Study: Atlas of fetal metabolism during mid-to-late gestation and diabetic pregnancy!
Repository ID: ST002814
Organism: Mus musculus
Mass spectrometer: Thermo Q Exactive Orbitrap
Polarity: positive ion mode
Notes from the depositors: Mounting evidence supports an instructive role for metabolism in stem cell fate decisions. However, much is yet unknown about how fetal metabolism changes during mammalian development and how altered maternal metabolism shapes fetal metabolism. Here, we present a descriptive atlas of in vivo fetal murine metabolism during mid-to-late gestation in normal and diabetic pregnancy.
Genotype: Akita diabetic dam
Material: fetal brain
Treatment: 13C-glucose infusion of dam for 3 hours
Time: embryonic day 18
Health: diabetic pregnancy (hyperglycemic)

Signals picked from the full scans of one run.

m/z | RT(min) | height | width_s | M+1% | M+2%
212.1393 | 5.33 | 3.1e4 | 49 | - | -
197.0529 | 5.33 | 3.0e4 | 22 | - | -
380.1296 | 5.33 | 3.0e4 | 22 | - | -
380.1901 | 5.33 | 2.9e4 | 118 | - | -
538.0941 | 5.33 | 2.7e4 | 34 | - | -
212.0687 | 5.33 | 2.4e4 | 31 | - | -
230.1016 | 5.33 | 2.1e4 | 18 | - | -
146.0267 | 5.33 | 2.0e4 | 28 | - | -
456.1022 | 5.33 | 2.0e4 | 40 | - | -
195.1217 | 5.33 | 1.8e4 | 49 | - | -
138.0745 | 5.33 | 1.7e4 | 28 | - | -
148.0771 | 5.33 | 1.7e4 | 15 | - | -
189.1481 | 5.33 | 1.7e4 | 25 | - | -
301.1496 | 5.33 | 1.6e4 | 37 | - | -
284.2936 | 5.33 | 1.6e4 | 31 | - | -
224.1122 | 5.38 | 1.9e5 | 28 | - | -
217.1541 | 5.38 | 1.3e5 | 25 | - | -
238.0737 | 5.38 | 8.2e4 | 22 | - | -
466.1182 | 5.38 | 6.8e4 | 22 | - | -
158.0444 | 5.38 | 6.4e4 | 22 | - | -
396.1072 | 5.38 | 6.4e4 | 12 | - | -
192.0498 | 5.38 | 6.0e4 | 37 | - | -
216.0974 | 5.38 | 5.7e4 | 22 | - | -
359.1832 | 5.38 | 5.6e4 | 22 | - | -
212.0534 | 5.38 | 3.9e4 | 28 | - | -
656.1472 | 5.38 | 3.5e4 | 25 | - | -
452.1221 | 5.38 | 3.3e4 | 15 | - | -
260.0691 | 5.38 | 3.3e4 | 22 | - | -
348.0655 | 5.38 | 3.2e4 | 15 | - | -
134.1340 | 5.38 | 2.6e4 | 28 | - | -
230.1130 | 5.38 | 1.8e4 | 18 | - | -
104.0819 | 5.38 | 1.6e4 | 18 | - | -
292.1492 | 5.43 | 6.2e4 | 19 | - | -
244.0790 | 5.43 | 5.9e4 | 34 | - | -
245.0892 | 5.43 | 5.7e4 | 28 | - | -
422.1035 | 5.43 | 4.5e4 | 15 | - | -
312.1640 | 5.43 | 3.3e4 | 12 | - | -
177.0865 | 5.43 | 3.2e4 | 31 | - | -
391.1804 | 5.43 | 2.8e4 | 15 | - | -
186.0757 | 5.43 | 2.8e4 | 28 | - | -
134.1585 | 5.43 | 2.7e4 | 34 | - | -
148.1440 | 5.43 | 2.0e4 | 12 | - | -
500.0808 | 5.43 | 1.6e4 | 12 | - | -
118.0532 | 5.48 | 2.1e5 | 12 | - | -
212.1755 | 5.48 | 1.9e5 | 18 | - | -
212.0601 | 5.48 | 1.6e5 | 28 | - | -
212.0839 | 5.48 | 1.5e5 | 52 | - | -
356.2166 | 5.48 | 1.2e5 | 25 | 20 | -
378.1317 | 5.48 | 7.8e4 | 21 | - | -
212.1114 | 5.48 | 6.7e4 | 37 | - | -
398.1655 | 5.48 | 5.9e4 | 18 | - | -
244.1934 | 5.48 | 5.2e4 | 25 | - | -
212.0809 | 5.48 | 5.1e4 | 56 | - | -
155.0099 | 5.48 | 5.1e4 | 25 | - | -
339.1750 | 5.48 | 4.5e4 | 21 | - | -
244.0504 | 5.48 | 4.4e4 | 22 | - | -
217.0675 | 5.48 | 4.1e4 | 25 | - | -
212.1359 | 5.48 | 3.6e4 | 37 | - | -
164.0735 | 5.48 | 3.6e4 | 28 | - | -
196.0963 | 5.48 | 2.9e4 | 25 | - | -
252.0859 | 5.48 | 2.9e4 | 21 | - | -
500.2947 | 5.48 | 2.6e4 | 22 | - | -
100.1123 | 5.48 | 2.2e4 | 71 | - | -
429.2442 | 5.48 | 2.1e4 | 25 | - | -
198.1232 | 5.48 | 2.0e4 | 37 | - | -
347.1548 | 5.48 | 1.7e4 | 12 | - | -
277.0844 | 5.48 | 1.4e4 | 15 | - | -
118.0827 | 5.53 | 2.0e5 | 25 | - | -
212.0860 | 5.53 | 1.6e5 | 37 | - | -
304.1492 | 5.53 | 7.0e4 | 22 | - | -
334.1748 | 5.53 | 6.6e4 | 19 | - | -
130.1061 | 5.53 | 4.5e4 | 22 | - | -
284.0884 | 5.53 | 3.5e4 | 15 | - | -
477.1609 | 5.53 | 3.2e4 | 19 | - | -
172.0365 | 5.53 | 3.1e4 | 22 | - | -
272.0885 | 5.53 | 3.0e4 | 15 | - | -
244.1098 | 5.53 | 2.8e4 | 25 | - | -
147.1012 | 5.53 | 2.0e4 | 28 | - | -
247.1282 | 5.53 | 2.0e4 | 22 | - | -
243.9883 | 5.53 | 1.9e4 | 15 | - | -
184.0729 | 5.53 | 1.7e4 | 40 | - | -
435.2067 | 5.53 | 1.6e4 | 21 | - | -
214.0848 | 5.53 | 1.5e4 | 22 | - | -
130.0810 | 5.59 | 1.7e5 | 22 | - | -
194.1018 | 5.59 | 1.4e5 | 25 | - | -
300.1907 | 5.59 | 9.4e4 | 22 | - | -
130.0656 | 5.59 | 7.8e4 | 22 | - | -
266.1234 | 5.59 | 6.7e4 | 22 | - | -
351.1749 | 5.59 | 6.7e4 | 19 | - | -
245.0760 | 5.59 | 5.5e4 | 25 | - | -
352.1698 | 5.59 | 4.0e4 | 19 | - | -
319.1125 | 5.59 | 2.7e4 | 22 | - | -
323.1623 | 5.59 | 2.5e4 | 16 | - | -
196.0631 | 5.59 | 2.2e4 | 12 | - | -
472.2022 | 5.59 | 1.8e4 | 12 | - | -
288.2019 | 5.59 | 1.8e4 | 16 | - | -
104.0829 | 5.59 | 1.5e4 | 15 | - | -
368.2166 | 5.64 | 1.2e5 | 22 | - | -
281.1346 | 5.64 | 1.0e5 | 22 | - | -
259.1643 | 5.64 | 8.5e4 | 19 | - | -
364.1701 | 5.64 | 6.2e4 | 19 | - | -
235.0918 | 5.64 | 5.3e4 | 22 | - | -
170.0674 | 5.64 | 3.4e4 | 22 | - | -
478.1446 | 5.64 | 3.3e4 | 25 | - | -
395.1408 | 5.64 | 2.9e4 | 16 | - | -
112.0757 | 5.64 | 2.7e4 | 25 | - | -
283.0317 | 5.64 | 2.1e4 | 19 | - | -
162.0497 | 5.64 | 2.0e4 | 16 | - | -
442.2532 | 5.64 | 1.4e4 | 12 | - | -
130.0896 | 5.69 | 9.1e4 | 40 | - | -
117.0672 | 5.69 | 7.0e4 | 15 | - | -
120.0822 | 5.69 | 7.0e4 | 31 | - | -
786.1606 | 5.69 | 5.4e4 | 22 | - | -
171.0892 | 5.69 | 4.5e4 | 59 | - | -
174.0497 | 5.69 | 3.3e4 | 22 | - | -
174.0383 | 5.69 | 3.1e4 | 25 | - | -
413.1763 | 5.69 | 2.9e4 | 15 | - | -
167.0909 | 5.69 | 2.7e4 | 19 | - | -
233.1490 | 5.69 | 2.2e4 | 15 | - | -
273.0474 | 5.69 | 2.0e4 | 19 | - | -
252.1181 | 5.69 | 1.9e4 | 12 | - | -
118.1192 | 5.74 | 1.5e5 | 19 | - | -
152.0677 | 5.74 | 7.6e4 | 22 | - | -
257.0734 | 5.74 | 7.4e4 | 25 | - | -
244.1283 | 5.74 | 4.5e4 | 31 | - | -
381.1786 | 5.74 | 4.4e4 | 19 | - | -
203.1020 | 5.74 | 3.4e4 | 56 | - | -
359.1546 | 5.79 | 1.8e5 | 19 | - | -
130.1013 | 5.79 | 1.4e5 | 22 | - | -
130.0686 | 5.79 | 1.4e5 | 25 | - | -
267.1189 | 5.79 | 7.6e4 | 22 | - | -
262.1384 | 5.79 | 4.6e4 | 15 | - | -
195.0874 | 5.79 | 4.1e4 | 134 | - | -
350.1541 | 5.79 | 3.8e4 | 22 | - | -
133.0967 | 5.79 | 3.2e4 | 22 | - | -
170.1500 | 5.79 | 3.0e4 | 22 | - | -
216.1223 | 5.79 | 2.8e4 | 37 | - | -
117.1070 | 5.84 | 1.9e5 | 28 | - | -
115.0504 | 5.84 | 1.9e5 | 25 | - | -
117.0396 | 5.84 | 1.7e5 | 31 | - | -
136.0212 | 5.84 | 5.6e4 | 206 | - | -
215.1384 | 5.84 | 4.3e4 | 62 | - | -
90.0553 | 5.84 | 4.1e4 | 28 | - | -
302.1334 | 5.84 | 3.4e4 | 22 | - | -
320.1590 | 5.84 | 2.7e4 | 25 | - | -
160.0964 | 5.89 | 1.2e5 | 46 | - | -
234.1431 | 5.89 | 1.2e5 | 22 | 28 | -
272.0789 | 5.89 | 8.8e4 | 25 | - | -
160.0341 | 5.89 | 7.4e4 | 28 | - | -
182.0529 | 5.89 | 6.2e4 | 25 | - | -
330.1678 | 5.89 | 5.8e4 | 40 | - | -
211.1047 | 5.89 | 4.8e4 | 19 | - | -
106.0864 | 5.89 | 2.9e4 | 130 | - | -
152.0704 | 5.89 | 2.8e4 | 28 | - | -
217.1177 | 5.89 | 2.8e4 | 25 | - | -
203.1829 | 5.89 | 2.5e4 | 16 | - | -
252.0474 | 5.89 | 2.0e4 | 22 | - | -
117.0873 | 5.95 | 2.1e5 | 19 | - | -
250.0501 | 5.95 | 2.1e5 | 40 | - | -
286.1749 | 5.95 | 1.4e5 | 28 | - | -
354.2009 | 5.95 | 1.4e5 | 37 | 30 | -
254.1226 | 5.95 | 1.1e5 | 25 | - | -
219.1332 | 5.95 | 1.1e5 | 34 | - | -
309.1466 | 5.95 | 9.6e4 | 28 | - | -
157.0968 | 5.95 | 9.5e4 | 34 | - | -
182.0155 | 5.95 | 8.2e4 | 25 | - | -
253.1151 | 5.95 | 7.7e4 | 19 | - | -
154.0260 | 5.95 | 7.5e4 | 25 | - | -
316.1141 | 5.95 | 6.8e4 | 31 | - | -
182.1068 | 5.95 | 6.3e4 | 22 | - | -
219.1737 | 5.95 | 6.1e4 | 156 | - | -
235.0797 | 5.95 | 5.4e4 | 90 | - | -
337.1592 | 5.95 | 4.5e4 | 28 | - | -
155.0423 | 5.95 | 4.1e4 | 19 | - | -
387.1412 | 5.95 | 3.7e4 | 16 | - | -
279.1002 | 5.95 | 3.7e4 | 47 | - | -
428.2375 | 5.95 | 2.7e4 | 22 | - | -
261.1198 | 5.95 | 2.3e4 | 46 | - | -
70.0812 | 5.95 | 2.0e4 | 22 | - | -
70.0502 | 5.95 | 1.9e4 | 22 | - | -
198.0884 | 6.00 | 1.7e5 | 22 | - | -
147.0436 | 6.00 | 1.6e5 | 22 | - | -
204.0625 | 6.00 | 1.3e5 | 22 | - | -
284.0977 | 6.00 | 1.2e5 | 25 | - | -
297.1435 | 6.00 | 1.2e5 | 22 | - | -
226.0444 | 6.00 | 1.1e5 | 28 | - | -
117.0699 | 6.00 | 1.0e5 | 25 | - | -
123.0440 | 6.00 | 9.9e4 | 28 | - | -
350.1001 | 6.00 | 4.9e4 | 22 | - | -
306.0796 | 6.00 | 4.7e4 | 25 | - | -
445.1627 | 6.00 | 4.6e4 | 31 | - | -
290.2677 | 6.00 | 2.6e4 | 53 | - | -
227.1383 | 6.00 | 2.6e4 | 16 | - | -
158.0920 | 6.05 | 1.3e5 | 25 | - | -
182.1450 | 6.05 | 7.5e4 | 31 | - | -
371.1115 | 6.05 | 7.4e4 | 16 | - | -
174.1484 | 6.05 | 6.7e4 | 28 | - | -
498.2787 | 6.05 | 6.2e4 | 37 | - | -
261.1435 | 6.05 | 4.6e4 | 19 | - | -
111.0554 | 6.05 | 4.2e4 | 261 | - | -
